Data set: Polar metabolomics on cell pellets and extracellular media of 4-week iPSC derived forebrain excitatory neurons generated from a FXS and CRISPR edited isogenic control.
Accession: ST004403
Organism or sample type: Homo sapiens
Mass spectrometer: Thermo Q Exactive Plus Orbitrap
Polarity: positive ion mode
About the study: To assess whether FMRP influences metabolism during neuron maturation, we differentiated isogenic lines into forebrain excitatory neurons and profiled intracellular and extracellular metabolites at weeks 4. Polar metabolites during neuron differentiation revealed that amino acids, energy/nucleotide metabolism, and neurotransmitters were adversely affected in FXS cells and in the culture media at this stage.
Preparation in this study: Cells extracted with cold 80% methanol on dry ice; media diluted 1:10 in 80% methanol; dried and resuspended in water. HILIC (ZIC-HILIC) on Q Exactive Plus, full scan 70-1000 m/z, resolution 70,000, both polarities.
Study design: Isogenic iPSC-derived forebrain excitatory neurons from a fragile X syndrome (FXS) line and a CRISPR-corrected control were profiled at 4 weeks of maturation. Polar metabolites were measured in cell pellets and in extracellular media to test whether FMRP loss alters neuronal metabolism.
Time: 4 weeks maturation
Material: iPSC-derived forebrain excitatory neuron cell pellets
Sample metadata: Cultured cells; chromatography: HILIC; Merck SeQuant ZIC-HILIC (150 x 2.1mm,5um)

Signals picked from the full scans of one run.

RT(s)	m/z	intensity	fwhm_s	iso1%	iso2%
445	450.048	3.4e5	11	-	-
445	707.076	2.8e5	11	-	-
445	721.055	2.0e5	10	-	-
445	605.063	1.9e5	10	-	-
445	552.061	1.8e5	11	58	91
445	607.060	1.6e5	11	-	-
445	658.066	1.4e5	11	-	-
445	609.057	1.3e5	10	-	-
445	79.229	1.2e5	11	-	-
445	79.007	1.0e5	9	-	-
445	79.451	9.2e4	10	-	-
445	445.054	8.9e4	9	-	-
445	656.069	7.6e4	10	-	-
445	264.108	7.3e4	17	-	-
445	664.058	7.2e4	6	-	-
445	240.109	5.9e4	21	-	-
445	384.150	5.9e4	13	-	-
446	717.061	1.2e6	11	6	48
446	114.055	1.2e6	43	-	-
446	336.053	8.5e5	13	-	-
446	448.051	8.3e5	13	-	-
446	391.053	5.1e5	13	-	-
446	495.063	2.9e5	13	-	-
446	389.056	2.4e5	11	-	-
446	181.038	2.2e5	11	-	-
446	660.063	1.6e5	11	-	-
446	603.066	1.4e5	9	-	-
446	344.041	1.4e5	11	-	-
446	397.045	1.2e5	9	-	-
446	662.060	1.2e5	11	-	-
446	339.048	1.1e5	7	-	-
446	232.043	1.0e5	10	-	-
446	401.159	1.0e5	11	-	-
446	452.045	9.0e4	7	-	-
446	83.050	7.7e4	14	-	-
446	551.062	7.6e4	10	-	-
446	269.211	6.1e4	14	-	-
448	274.092	1.1e6	11	12	-
448	212.091	3.3e5	13	-	-
448	347.094	2.3e5	13	-	-
448	96.045	2.1e5	41	-	-
448	282.118	2.0e5	20	-	-
448	129.055	1.2e5	23	-	-
448	550.063	9.4e4	10	-	-
448	160.061	8.6e4	10	-	-
448	111.044	8.3e4	19	-	-
448	234.108	6.7e4	13	-	-
448	257.150	6.2e4	11	-	-
449	310.113	8.7e5	11	-	-
449	239.139	6.9e5	23	15	-
449	292.103	4.6e5	11	-	-
449	148.060	1.1e5	6	-	-
449	142.123	1.0e5	41	-	-
449	204.098	7.1e4	21	-	-
449	144.982	6.6e4	16	-	-
451	305.070	4.7e5	10	-	-
451	120.081	4.6e5	14	-	-
451	180.003	2.7e5	9	-	-
451	600.283	1.8e5	9	-	-
451	424.115	1.6e5	6	-	-
451	275.135	1.6e5	10	-	-
451	204.087	1.5e5	24	-	-
451	84.056	1.4e5	47	-	-
451	122.097	1.2e5	13	-	-
451	153.066	1.1e5	33	-	-
451	188.093	9.9e4	41	-	-
451	230.113	9.1e4	7	-	-
452	128.071	7.2e5	81	-	-
452	223.119	6.2e5	40	-	-
452	244.098	5.5e5	9	-	-
452	365.106	4.8e5	13	-	-
452	332.095	4.5e5	10	-	-
452	247.140	4.3e5	9	-	-
452	159.113	4.1e5	60	-	-
452	224.112	3.8e5	13	-	-
452	260.072	2.6e5	6	-	-
452	142.134	2.1e5	11	-	-
452	148.087	2.1e5	44	-	-
452	91.030	1.9e5	47	-	-
452	131.086	1.8e5	46	-	-
452	213.094	1.8e5	31	-	-
452	199.108	1.7e5	29	-	-
452	174.088	1.7e5	7	-	-
452	155.082	1.7e5	36	-	-
452	139.050	1.6e5	10	-	-
452	156.102	1.4e5	33	-	-
452	381.151	1.2e5	13	-	-
452	128.107	1.1e5	46	-	-
453	250.051	6.9e5	9	-	-
453	125.000	6.1e5	6	-	-
453	259.128	5.4e5	13	-	-
453	399.138	4.0e5	13	-	-
453	158.081	3.5e5	16	-	-
453	229.118	1.9e5	13	-	-
453	170.093	1.8e5	6	-	-
453	372.319	1.6e5	46	-	-
453	158.118	1.2e5	49	-	-
455	214.067	4.4e5	13	-	-
455	75.056	1.6e5	9	-	-
455	416.373	1.5e5	7	-	-
456	126.066	5.7e5	56	-	-
456	194.085	4.2e5	13	-	-
456	120.073	3.5e5	11	-	-
458	380.151	7.0e5	10	-	-
458	124.079	6.1e5	8	-	-
458	84.081	4.1e5	57	-	-
458	341.174	4.0e5	14	-	-
458	152.082	3.9e5	57	-	-
458	142.048	3.7e5	10	-	-
458	195.080	3.3e5	7	-	-
458	89.108	2.8e5	13	-	-
459	125.000	1.0e6	8	-	-
459	143.082	8.1e5	14	-	-
459	115.087	4.8e5	16	-	-
459	139.018	3.2e5	11	-	-
459	98.984	2.7e5	10	-	-
461	384.158	5.8e5	13	-	-
461	257.977	5.4e5	25	-	-
461	98.097	4.4e5	80	-	-
461	104.109	3.3e5	8	-	-
462	353.185	7.8e5	13	-	-
462	258.142	7.3e5	14	-	-
462	258.088	7.2e5	10	-	-
462	469.198	5.2e5	30	-	-
462	363.086	5.1e5	7	-	-
462	187.127	3.9e5	11	-	-
462	214.012	2.9e5	10	-	-
463	258.082	1.0e6	21	-	-
463	130.086	6.8e5	21	-	-
463	397.646	6.3e5	17	-	-
463	195.123	3.8e5	11	-	-
463	109.076	3.7e5	64	-	-
465	115.050	1.1e6	18	-	-
465	131.082	5.5e5	16	-	-
466	258.154	4.9e5	14	-	-
466	92.037	3.4e5	18	-	-
468	269.095	8.0e5	11	-	-
468	136.048	6.5e5	18	-	-
468	527.199	3.1e5	13	-	-
469	72.056	1.1e6	14	-	-
469	154.059	9.8e5	16	-	-
469	131.343	4.2e5	10	-	-
469	240.100	3.1e5	18	-	-
470	87.079	1.0e6	13	-	-
470	668.264	9.0e5	8	-	-
470	553.169	7.9e5	13	-	-
470	258.068	6.0e5	11	-	-
470	87.056	5.4e5	24	-	-
472	646.282	9.9e5	11	-	-
472	221.019	6.0e5	24	-	-
472	348.070	4.3e5	33	-	-
473	794.297	9.4e5	11	-	-
473	523.199	4.4e5	8	-	-
473	98.984	2.7e5	10	-	-
475	526.198	1.1e6	23	-	-
475	261.118	8.4e5	25	-	-
475	132.049	7.6e5	21	-	-
475	119.090	3.5e5	13	-	-
477	130.044	8.2e5	10	-	-
480	170.058	8.0e5	30	-	-
480	146.165	7.6e5	66	-	-
480	147.088	6.3e5	16	-	-
480	130.060	6.3e5	14	-	-
480	147.064	5.8e5	16	-	-
480	111.031	5.6e5	13	-	-
480	130.040	4.7e5	18	-	-
480	239.139	3.8e5	28	-	-
480	130.065	3.1e5	17	-	-
480	369.061	2.6e5	17	-	-
480	115.087	2.1e5	14	-	-
482	130.045	1.2e6	8	-	-
482	217.130	8.8e5	16	-	-
482	96.081	7.3e5	24	-	-
482	170.062	5.6e5	14	-	-
482	182.092	5.0e5	10	-	-
482	204.087	4.7e5	8	-	-
482	147.135	4.0e5	16	-	-
482	146.980	3.4e5	30	-	-
482	85.042	2.9e5	20	-	-
482	130.098	2.7e5	8	-	-
482	111.027	2.1e5	11	-	-
483	131.047	1.1e6	21	-	-
483	112.023	9.1e5	16	-	-
483	93.045	8.0e5	18	-	-
483	152.032	7.7e5	14	-	-
483	278.066	4.5e5	14	-	-
483	293.145	2.7e5	14	-	-
483	111.069	2.5e5	35	-	-
483	223.154	2.0e5	11	-	-
485	178.059	1.1e6	16	-	-
485	191.040	7.0e5	17	-	-
485	367.066	5.4e5	25	-	-
485	229.118	4.0e5	11	-	-
485	169.986	3.5e5	7	-	-
485	130.034	3.4e5	13	-	-
485	147.057	3.3e5	10	-	-
485	244.165	3.2e5	17	-	-
485	138.066	2.3e5	31	-	-
485	152.082	2.0e5	30	-	-
485	73.790	2.0e5	7	-	-
